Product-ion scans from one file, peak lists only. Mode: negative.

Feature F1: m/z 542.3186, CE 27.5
61.9883|100
59.0138|4

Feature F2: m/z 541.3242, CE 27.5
88.9880|100
60.9930|14
89.0244|4

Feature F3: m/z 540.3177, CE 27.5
61.9883|100

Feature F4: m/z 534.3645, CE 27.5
61.9883|100

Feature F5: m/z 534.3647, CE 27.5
61.9883|100

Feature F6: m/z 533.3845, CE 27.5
59.0138|100

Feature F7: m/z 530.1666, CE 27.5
61.9883|100

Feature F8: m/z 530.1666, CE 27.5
61.9883|100
305.2115|5

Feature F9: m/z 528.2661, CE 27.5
61.9883|100
59.0137|2

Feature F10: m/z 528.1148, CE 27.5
61.9883|100

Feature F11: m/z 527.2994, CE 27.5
71.5073|100
495.6670|82
135.8452|73
58.7425|73
198.5024|65
101.0387|65
176.5657|60

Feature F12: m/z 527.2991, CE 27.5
255.2320|100
527.2997|84
80.9654|66
379.1608|62
231.1310|59
202.8448|58
148.8173|54
277.7533|52
151.0001|51
160.9683|48

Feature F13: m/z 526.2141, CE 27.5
61.9883|100

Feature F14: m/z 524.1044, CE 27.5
61.9883|100
461.1090|7
255.0294|4
283.0251|2

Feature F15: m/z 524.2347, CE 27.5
61.9883|100
288.2269|2

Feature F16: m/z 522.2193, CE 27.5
61.9883|100

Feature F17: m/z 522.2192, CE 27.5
61.9883|100
59.0139|2

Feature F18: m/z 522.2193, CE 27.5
61.9883|100

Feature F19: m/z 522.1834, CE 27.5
61.9883|100
59.0138|2

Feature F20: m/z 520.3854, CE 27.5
61.9883|100
55.0191|18
483.9146|18
335.0437|18

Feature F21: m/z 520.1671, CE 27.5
61.9883|100
59.0138|4
143.0460|3
71.0138|3
128.0352|3
272.0892|2
254.0779|2

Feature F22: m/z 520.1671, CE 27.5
61.9883|100
59.0138|4
143.0460|3
71.0138|3
128.0352|3
272.0892|2
254.0779|2

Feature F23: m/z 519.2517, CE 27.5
59.0138|100
70.9861|4
341.7076|3
298.7137|3
511.7959|3
311.0353|2
75.9423|2
217.0029|2

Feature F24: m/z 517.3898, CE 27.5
59.0138|100

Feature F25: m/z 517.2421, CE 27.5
517.2434|100
61.9883|74
59.0137|72
257.1338|28
58.9355|27
187.0972|26

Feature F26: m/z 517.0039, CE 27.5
217.0030|100
59.0138|77
374.9920|54
174.9925|26
201.0255|20
359.0147|12
202.0270|8
344.0392|4
61.9883|4
218.0062|2

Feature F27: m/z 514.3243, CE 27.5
61.9883|100

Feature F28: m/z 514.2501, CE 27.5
61.9883|100
59.0138|2

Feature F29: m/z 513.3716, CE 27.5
61.9882|100
115.9204|31
243.1340|26
67.9662|25
53.8989|24
129.8838|23
162.9068|23

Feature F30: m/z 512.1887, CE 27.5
61.9883|100
287.1404|4

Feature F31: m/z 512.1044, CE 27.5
61.9883|100
151.0037|79
287.0562|61
449.1089|54
135.0453|46
107.0139|10
65.0033|5
450.1126|5
288.0588|4
125.0247|3
152.0073|3
83.0141|3

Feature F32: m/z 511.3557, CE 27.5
69.9279|100
59.0137|75
511.3562|41
448.0948|41
328.0556|30
70.9274|24
429.3006|21
145.8617|21
223.9632|20

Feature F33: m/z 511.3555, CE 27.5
281.2487|100
59.0137|87
283.2557|79
475.3811|78
282.2512|72
511.3595|59
328.0507|49
152.9963|48
78.9592|43
433.4554|37

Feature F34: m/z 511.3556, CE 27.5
201.9776|100
252.7567|98
217.9179|97
81.9233|96
225.7464|91
124.0569|85

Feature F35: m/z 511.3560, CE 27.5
283.2643|100
475.3803|56
78.9590|26
152.9959|20
473.3636|15
61.9881|13
476.3821|10
136.8737|9
117.9112|9
107.9887|9
67.9847|8
70.0911|8

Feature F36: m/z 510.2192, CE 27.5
61.9883|100
327.0508|12
447.0930|11
285.0405|4
357.0607|3

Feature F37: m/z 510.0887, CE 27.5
285.0403|100
447.0930|88
284.0326|48
448.0956|8
61.9883|8
286.0434|6
327.0497|4
256.0376|3
151.0038|3

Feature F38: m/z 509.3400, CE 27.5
447.0945|100
327.0500|81
357.0617|35
59.0137|34
297.0400|27
285.0388|26
71.0528|21
299.0566|20
61.9882|20
71.0560|16
305.2562|15
284.0331|15
69.9853|14
154.8489|13
397.0682|13
214.9722|13
162.7941|12
133.0288|12

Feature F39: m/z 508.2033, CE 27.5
61.9883|100

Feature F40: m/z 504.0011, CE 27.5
61.9883|100
219.9775|50
59.0139|25
217.0031|21
361.9868|19
361.0136|7
204.0002|7
218.0062|6
360.0172|6
174.9927|6
203.0229|5
201.0256|3
202.0268|3
60.0171|2
220.9980|2

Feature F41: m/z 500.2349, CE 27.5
61.9883|100

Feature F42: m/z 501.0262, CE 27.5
217.0028|100
59.0138|81
359.0144|60
201.0254|32
174.9923|23
360.0159|4
343.0378|3
157.0358|3
218.0053|3
202.0271|2

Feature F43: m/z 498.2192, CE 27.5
61.9883|100

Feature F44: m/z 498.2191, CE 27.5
61.9883|100

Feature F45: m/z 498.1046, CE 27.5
61.9883|100
59.0139|3

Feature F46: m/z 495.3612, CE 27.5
333.0262|100
132.8287|94
69.0481|81
243.1297|81

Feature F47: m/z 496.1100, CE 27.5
61.9883|100

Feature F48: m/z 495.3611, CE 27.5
152.9958|100
78.9589|63
409.2362|47
61.9882|19
267.2325|11
164.9983|8
259.1708|7
353.7485|7
167.1747|7
71.0504|7
224.1269|6

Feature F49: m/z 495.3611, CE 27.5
227.0909|100
435.3379|89
61.9884|81
139.1134|72
53.0480|52

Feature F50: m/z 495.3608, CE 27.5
70.0634|100
152.9962|63
78.9593|43
409.2346|35
435.3433|31
133.9805|29
321.7071|27
56.0744|27
56.0225|25
118.0569|24
169.0457|24
75.8970|24

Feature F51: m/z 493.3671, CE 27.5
455.3512|100
96.9600|58
290.7097|58
87.9363|50
76.0999|47
66.9148|46

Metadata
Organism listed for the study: Tamarindus indica
Acquired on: Q Exactive
Data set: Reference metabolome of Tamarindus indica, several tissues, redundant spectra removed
